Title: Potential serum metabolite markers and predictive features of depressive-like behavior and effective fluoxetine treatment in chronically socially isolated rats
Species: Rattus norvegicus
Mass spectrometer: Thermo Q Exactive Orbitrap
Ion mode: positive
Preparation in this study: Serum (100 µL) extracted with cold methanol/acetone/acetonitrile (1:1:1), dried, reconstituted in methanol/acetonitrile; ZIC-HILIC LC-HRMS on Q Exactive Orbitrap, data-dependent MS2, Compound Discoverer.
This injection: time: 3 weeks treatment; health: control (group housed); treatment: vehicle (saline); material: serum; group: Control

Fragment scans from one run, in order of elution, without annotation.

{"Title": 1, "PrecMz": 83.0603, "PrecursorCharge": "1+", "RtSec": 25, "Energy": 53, "ms2": [[56.050, 999]]}

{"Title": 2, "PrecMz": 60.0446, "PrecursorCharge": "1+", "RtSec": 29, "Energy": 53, "ms2": [[56.636, 12], [58.314, 15], [60.045, 999]]}

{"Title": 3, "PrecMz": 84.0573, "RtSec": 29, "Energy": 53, "ms2": [[51.804, 303], [52.301, 309], [53.513, 289], [53.545, 294], [56.050, 999], [81.576, 331]]}

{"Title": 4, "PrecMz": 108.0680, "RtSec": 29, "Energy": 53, "ms2": [[50.213, 770], [50.993, 770], [54.459, 999], [69.130, 894], [75.857, 998], [81.560, 941]]}

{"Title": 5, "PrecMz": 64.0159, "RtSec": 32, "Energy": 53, "ms2": [[64.018, 999]]}

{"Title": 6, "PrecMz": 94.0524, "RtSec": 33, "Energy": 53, "ms2": [[52.170, 984], [56.572, 999]]}

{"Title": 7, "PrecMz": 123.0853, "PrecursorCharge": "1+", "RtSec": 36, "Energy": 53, "ms2": [[54.551, 101], [75.482, 127], [90.249, 111], [116.866, 140], [123.086, 999]]}

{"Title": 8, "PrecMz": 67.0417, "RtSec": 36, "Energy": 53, "ms2": [[66.034, 999], [67.030, 812]]}

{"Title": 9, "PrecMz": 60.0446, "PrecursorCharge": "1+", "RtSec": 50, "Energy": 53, "ms2": [[50.122, 12], [60.045, 999]]}

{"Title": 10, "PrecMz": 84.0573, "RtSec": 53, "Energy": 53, "ms2": [[51.895, 537], [56.050, 999], [79.073, 657]]}

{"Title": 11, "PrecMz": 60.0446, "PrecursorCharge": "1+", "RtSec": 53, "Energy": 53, "ms2": [[53.529, 999], [56.608, 973]]}

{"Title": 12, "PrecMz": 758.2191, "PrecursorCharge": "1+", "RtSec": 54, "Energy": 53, "ms2": [[61.011, 142], [62.990, 171], [73.047, 274], [79.021, 203], [81.001, 114], [91.058, 999], [114.074, 152], [167.056, 93], [227.023, 138], [758.223, 199]]}

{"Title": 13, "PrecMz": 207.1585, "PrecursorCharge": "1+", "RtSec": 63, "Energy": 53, "ms2": [[57.921, 363], [67.054, 427], [91.055, 428], [125.016, 999], [128.063, 414], [141.070, 851], [142.078, 625], [152.005, 376], [152.063, 365], [169.065, 569]]}

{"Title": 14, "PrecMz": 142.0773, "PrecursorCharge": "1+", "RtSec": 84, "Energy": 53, "ms2": [[75.023, 43], [115.055, 596], [116.058, 95], [142.079, 999]]}

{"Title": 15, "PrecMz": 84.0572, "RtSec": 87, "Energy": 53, "ms2": [[55.544, 313], [56.050, 999], [63.642, 309]]}

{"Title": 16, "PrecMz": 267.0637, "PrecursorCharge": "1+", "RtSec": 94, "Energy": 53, "ms2": [[79.055, 436], [91.054, 732], [98.984, 747], [123.969, 513], [127.013, 505], [161.072, 703], [176.017, 999], [193.043, 686], [214.094, 467], [249.071, 742]]}

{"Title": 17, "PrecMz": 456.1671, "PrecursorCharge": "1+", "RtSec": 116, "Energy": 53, "ms2": [[64.918, 127], [96.972, 161], [125.016, 999], [126.019, 248], [152.191, 141], [203.952, 147], [224.085, 156], [237.760, 178], [306.274, 189]]}

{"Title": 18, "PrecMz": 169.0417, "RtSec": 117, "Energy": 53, "ms2": [[63.023, 32], [64.027, 38], [74.981, 41], [89.039, 109], [90.042, 344], [91.050, 130], [100.997, 121], [102.000, 142], [127.013, 397], [128.016, 999]]}

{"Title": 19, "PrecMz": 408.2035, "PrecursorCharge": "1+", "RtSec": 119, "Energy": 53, "ms2": [[70.073, 200], [125.016, 999], [140.110, 235], [274.866, 308]]}

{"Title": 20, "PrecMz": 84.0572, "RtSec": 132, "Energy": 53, "ms2": [[56.050, 999], [61.478, 213], [61.856, 215], [76.395, 277]]}

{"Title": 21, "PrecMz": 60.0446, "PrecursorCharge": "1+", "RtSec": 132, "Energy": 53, "ms2": [[60.045, 999], [60.081, 224]]}

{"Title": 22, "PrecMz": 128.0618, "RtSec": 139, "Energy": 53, "ms2": [[72.520, 47], [74.141, 44], [74.346, 41], [82.855, 44], [97.066, 56], [128.063, 999]]}

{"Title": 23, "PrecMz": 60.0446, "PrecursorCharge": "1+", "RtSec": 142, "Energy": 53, "ms2": [[50.342, 999]]}

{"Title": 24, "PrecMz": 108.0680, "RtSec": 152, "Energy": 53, "ms2": [[54.755, 999], [56.763, 836], [60.268, 971], [63.975, 865], [81.402, 914], [85.197, 827], [88.915, 913]]}

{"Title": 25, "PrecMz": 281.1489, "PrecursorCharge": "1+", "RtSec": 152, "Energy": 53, "ms2": [[67.055, 339], [84.081, 620], [91.951, 446], [94.065, 437], [133.089, 317], [148.113, 999], [211.146, 301], [212.052, 255], [242.141, 271], [281.152, 312]]}

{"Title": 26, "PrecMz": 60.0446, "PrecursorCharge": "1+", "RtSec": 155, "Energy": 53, "ms2": [[53.480, 13], [60.045, 999]]}

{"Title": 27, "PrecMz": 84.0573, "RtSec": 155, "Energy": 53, "ms2": [[52.655, 514], [56.050, 999], [63.625, 684], [65.287, 677]]}

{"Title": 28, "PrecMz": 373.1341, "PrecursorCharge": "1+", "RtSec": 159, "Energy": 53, "ms2": [[63.909, 551], [65.987, 505], [125.016, 999], [185.126, 574], [223.032, 655], [250.065, 658]]}

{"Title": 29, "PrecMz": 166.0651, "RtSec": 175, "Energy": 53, "ms2": [[59.063, 113], [61.002, 94], [63.023, 38], [65.039, 29], [72.984, 27], [89.039, 300], [90.047, 110], [99.000, 163], [125.016, 999]]}

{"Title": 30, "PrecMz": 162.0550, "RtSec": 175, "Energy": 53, "ms2": [[58.066, 999], [58.995, 831], [73.011, 65], [86.990, 129], [89.039, 45], [99.027, 169], [105.001, 62], [116.054, 72], [145.032, 47], [162.057, 248]]}
